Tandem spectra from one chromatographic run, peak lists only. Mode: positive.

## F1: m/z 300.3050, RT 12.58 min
93.070 376, 97.064 230, 103.074 999, 105.019 342, 107.085 432, 118.094 247, 146.940 225, 155.945 230, 164.953 247, 166.948 977, 176.941 225, 184.955 292, 202.966 253, 283.160 219

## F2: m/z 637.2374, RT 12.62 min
171.128 333, 198.967 452, 233.078 388, 241.072 404, 259.099 309, 319.226 357, 356.033 333, 388.208 364, 417.319 325, 418.039 333, 440.143 999, 482.763 301, 506.830 325, 521.102 309

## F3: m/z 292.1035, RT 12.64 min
97.993 99, 116.946 95, 168.865 103, 211.065 125, 219.069 103, 231.069 91, 248.071 971, 249.077 324, 260.072 220, 261.075 129, 276.067 320, 277.072 999, 278.081 147, 292.101 173

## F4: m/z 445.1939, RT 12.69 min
109.101 537, 142.025 597, 181.848 567, 218.098 626, 262.002 999, 276.850 552, 280.941 552, 329.163 552, 341.025 656, 341.912 552, 357.902 597, 371.048 760, 383.000 567, 427.014 805

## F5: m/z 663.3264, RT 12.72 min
195.110 185, 285.159 209, 433.215 218, 437.244 163, 451.221 149, 465.238 755, 466.243 235, 483.249 999, 484.250 191, 501.263 173, 605.220 934, 606.222 193, 607.230 134, 621.181 386

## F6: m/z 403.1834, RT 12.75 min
159.116 493, 171.116 326, 185.097 656, 199.113 238, 213.146 616, 214.152 255, 265.121 563, 275.104 334, 276.906 238, 293.116 475, 313.026 233, 357.133 999, 371.150 638, 375.144 506

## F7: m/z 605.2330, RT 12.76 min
203.053 479, 231.169 448, 304.977 458, 360.140 427, 371.149 999, 390.161 448, 391.808 437, 403.183 489, 410.136 989, 425.160 739, 429.152 957, 465.801 479, 482.830 427, 500.873 406

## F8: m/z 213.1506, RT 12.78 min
92.900 307, 94.966 252, 96.960 920, 100.930 268, 101.940 999, 105.934 275, 113.963 252, 126.969 299, 128.953 260, 130.927 370, 132.942 299, 141.003 527, 158.976 260, 160.913 315

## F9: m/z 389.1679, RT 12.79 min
98.974 570, 159.115 386, 167.086 386, 169.103 359, 173.988 377, 189.049 342, 189.113 377, 193.093 377, 203.085 377, 234.069 368, 241.120 421, 282.883 359, 283.132 412, 357.131 999

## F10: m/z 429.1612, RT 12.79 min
139.029 641, 140.066 735, 163.112 697, 206.011 810, 242.002 754, 255.115 603, 278.892 848, 287.896 754, 304.794 678, 313.035 697, 347.033 773, 349.885 603, 361.817 999, 412.794 659

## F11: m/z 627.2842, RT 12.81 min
121.063 999, 203.071 73, 218.082 332, 219.084 80, 273.110 93, 336.001 75, 338.828 110, 339.085 70, 355.165 196, 408.885 100, 453.704 73, 489.196 101, 609.266 89, 627.281 184

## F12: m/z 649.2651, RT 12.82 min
286.137 492, 312.934 552, 334.178 582, 352.889 552, 377.147 865, 388.758 552, 401.384 537, 434.718 552, 446.780 552, 456.235 522, 472.806 567, 475.118 492, 505.617 507, 547.223 999

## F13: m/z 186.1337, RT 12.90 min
95.031 256, 96.937 335, 97.047 999, 99.061 293, 100.960 267, 103.004 157, 109.049 162, 111.013 188, 112.989 282, 113.962 194, 114.953 162, 122.956 167, 159.078 152, 178.950 146

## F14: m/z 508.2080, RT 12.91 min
91.055 275, 121.063 493, 149.120 288, 163.037 295, 177.052 557, 192.079 999, 272.100 295, 285.170 359, 298.105 378, 339.025 269, 342.058 256, 353.099 250, 393.290 327, 450.136 263

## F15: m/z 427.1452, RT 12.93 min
133.049 754, 175.988 697, 183.077 961, 198.016 754, 223.988 678, 239.854 754, 239.969 716, 243.996 678, 253.119 716, 331.214 697, 333.825 999, 342.869 773, 346.232 716, 357.837 942

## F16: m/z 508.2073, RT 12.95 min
121.063 176, 167.071 259, 180.079 421, 189.067 188, 191.068 458, 192.078 999, 210.082 207, 219.012 169, 263.072 188, 298.108 225, 318.263 188, 342.108 165, 371.111 240, 458.164 180

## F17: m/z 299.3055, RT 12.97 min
95.087 627, 96.086 489, 103.075 999, 109.100 462, 111.078 393, 121.105 372, 131.105 455, 133.102 317, 135.029 358, 148.935 462, 166.944 737, 169.035 448, 174.068 496, 184.955 393

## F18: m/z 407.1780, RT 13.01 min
143.088 835, 157.103 298, 159.116 999, 182.982 313, 187.122 343, 218.854 328, 231.100 403, 233.097 298, 269.115 581, 299.192 306, 301.146 298, 316.123 298, 363.234 350, 375.146 604

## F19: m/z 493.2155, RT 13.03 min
137.059 263, 238.144 263, 238.918 256, 265.077 256, 300.813 289, 312.848 250, 329.139 361, 387.145 598, 388.143 302, 401.156 237, 403.928 263, 419.168 999, 461.180 329, 462.179 289

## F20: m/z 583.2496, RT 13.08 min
293.117 58, 325.144 41, 371.149 999, 372.152 283, 373.156 43, 389.160 866, 390.163 203, 403.175 265, 404.178 84, 407.169 41

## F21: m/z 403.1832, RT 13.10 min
129.018 331, 142.081 490, 156.093 324, 159.116 556, 171.115 529, 182.995 318, 185.093 913, 189.089 331, 247.111 622, 265.120 999, 269.151 351, 275.109 357, 371.149 867, 372.149 311

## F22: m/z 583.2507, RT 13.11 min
265.123 48, 293.115 62, 311.129 46, 325.144 52, 371.150 999, 372.152 294, 389.160 990, 390.163 247, 403.175 300, 404.179 62, 407.169 86

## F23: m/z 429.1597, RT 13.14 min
160.886 679, 220.038 924, 226.978 773, 235.906 679, 243.874 660, 248.960 848, 254.873 754, 264.965 735, 269.857 679, 281.195 905, 285.039 735, 294.973 905, 346.994 810, 383.143 999

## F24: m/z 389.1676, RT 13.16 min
121.022 422, 131.086 560, 149.020 796, 157.099 650, 159.115 999, 169.101 503, 185.096 406, 209.130 593, 209.954 430, 213.096 414, 228.075 463, 247.110 544, 266.126 455, 293.117 398

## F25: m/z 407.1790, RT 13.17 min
157.101 798, 159.117 442, 167.085 263, 185.095 999, 203.107 371, 209.132 252, 231.106 223, 237.130 363, 247.113 372, 265.120 656, 283.133 376, 311.127 317, 357.132 348, 375.147 254

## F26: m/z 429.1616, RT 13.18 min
131.954 589, 133.931 557, 196.977 557, 210.058 688, 259.844 589, 273.058 606, 284.974 786, 286.042 655, 296.908 573, 318.716 573, 330.982 589, 344.199 622, 374.970 999, 401.729 606

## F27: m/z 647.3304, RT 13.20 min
111.091 375, 277.045 394, 321.928 423, 327.353 375, 328.017 394, 338.772 451, 343.156 413, 357.170 999, 389.168 346, 390.758 413, 407.163 490, 426.972 355, 469.825 500, 554.196 461

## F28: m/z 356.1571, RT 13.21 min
117.034 365, 119.085 276, 121.064 875, 122.065 241, 123.044 262, 145.028 407, 151.038 999, 153.056 255, 177.055 613, 180.072 276, 222.018 269, 225.978 234, 259.868 413, 300.994 303

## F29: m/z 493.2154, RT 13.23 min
270.853 523, 279.174 440, 279.894 500, 289.921 440, 315.152 607, 319.069 428, 319.822 738, 327.962 440, 329.137 999, 342.059 428, 357.868 642, 387.139 761, 449.214 595, 458.987 428

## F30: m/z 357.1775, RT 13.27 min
91.056 446, 93.070 999, 103.053 454, 113.059 363, 131.051 371, 131.085 660, 142.077 388, 153.064 371, 188.077 371, 202.965 314, 204.986 388, 205.081 380, 222.135 322, 279.155 314

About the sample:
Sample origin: Tinospora crispa
Instrument: maXis
Material: stem extract
Method: maXis QTOF, LC-MS/MS
Study: Tinospora crispa stem
